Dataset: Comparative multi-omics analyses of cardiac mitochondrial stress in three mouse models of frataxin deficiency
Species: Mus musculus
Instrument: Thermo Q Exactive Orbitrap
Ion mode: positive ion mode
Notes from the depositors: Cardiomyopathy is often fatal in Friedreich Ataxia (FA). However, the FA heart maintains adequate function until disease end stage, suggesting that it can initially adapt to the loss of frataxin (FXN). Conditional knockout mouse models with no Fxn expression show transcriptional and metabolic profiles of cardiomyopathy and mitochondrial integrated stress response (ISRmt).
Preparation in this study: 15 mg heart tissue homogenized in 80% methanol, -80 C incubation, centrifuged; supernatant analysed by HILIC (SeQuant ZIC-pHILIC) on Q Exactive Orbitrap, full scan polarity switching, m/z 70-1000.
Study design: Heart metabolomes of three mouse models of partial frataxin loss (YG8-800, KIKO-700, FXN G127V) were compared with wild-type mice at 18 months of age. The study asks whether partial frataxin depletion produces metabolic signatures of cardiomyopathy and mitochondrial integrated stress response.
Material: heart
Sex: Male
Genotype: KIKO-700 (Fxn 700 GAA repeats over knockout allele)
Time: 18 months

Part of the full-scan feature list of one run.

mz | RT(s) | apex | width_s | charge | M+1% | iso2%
255.119 | 420 | 4.0e5 | 14 | - | - | -
342.170 | 420 | 3.3e5 | 10 | - | - | -
343.118 | 420 | 3.0e5 | 15 | 1 | 15 | -
176.066 | 420 | 2.7e5 | 11 | - | - | -
364.152 | 420 | 2.1e5 | 9 | - | - | -
100.112 | 420 | 1.6e5 | 14 | - | - | -
345.187 | 420 | 1.3e5 | 7 | - | - | -
286.113 | 420 | 1.3e5 | 5 | - | - | -
293.079 | 422 | 2.7e5 | 15 | - | - | -
184.064 | 422 | 2.6e5 | 16 | - | - | -
361.165 | 422 | 1.1e5 | 9 | - | - | -
348.175 | 422 | 8.7e4 | 9 | - | - | -
252.102 | 422 | 4.5e4 | 11 | - | - | -
368.117 | 422 | 2.8e4 | 10 | - | - | -
271.097 | 423 | 3.8e5 | 12 | - | - | -
132.097 | 423 | 2.4e5 | 14 | - | - | -
102.091 | 423 | 2.1e5 | 15 | - | - | -
193.155 | 423 | 1.1e5 | 11 | - | - | -
84.081 | 423 | 8.4e4 | 108 | - | - | -
293.128 | 423 | 7.8e4 | 12 | - | - | -
204.148 | 424 | 2.2e5 | 16 | - | - | -
204.096 | 424 | 1.9e5 | 5 | - | - | -
187.069 | 424 | 1.2e5 | 15 | - | - | -
308.108 | 424 | 7.1e4 | 14 | - | - | -
326.193 | 424 | 5.9e4 | 7 | - | - | -
318.078 | 424 | 4.0e4 | 14 | - | - | -
204.165 | 425 | 1.0e5 | 16 | - | - | -
182.048 | 427 | 3.8e5 | 14 | - | - | -
520.133 | 427 | 7.5e4 | 7 | - | - | -
464.206 | 427 | 6.4e4 | 6 | - | - | -
186.113 | 428 | 3.2e5 | 16 | - | - | -
118.081 | 428 | 2.8e5 | 10 | - | - | -
137.039 | 428 | 1.1e5 | 17 | - | - | -
349.029 | 428 | 6.1e4 | 6 | - | - | -
482.173 | 428 | 2.8e4 | 5 | - | - | -
196.134 | 429 | 3.8e5 | 47 | 1 | 12 | -
124.076 | 429 | 9.8e4 | 26 | - | - | -
239.139 | 429 | 4.8e4 | 10 | - | - | -
177.143 | 430 | 4.0e5 | 15 | - | - | -
156.042 | 430 | 2.4e5 | 14 | - | - | -
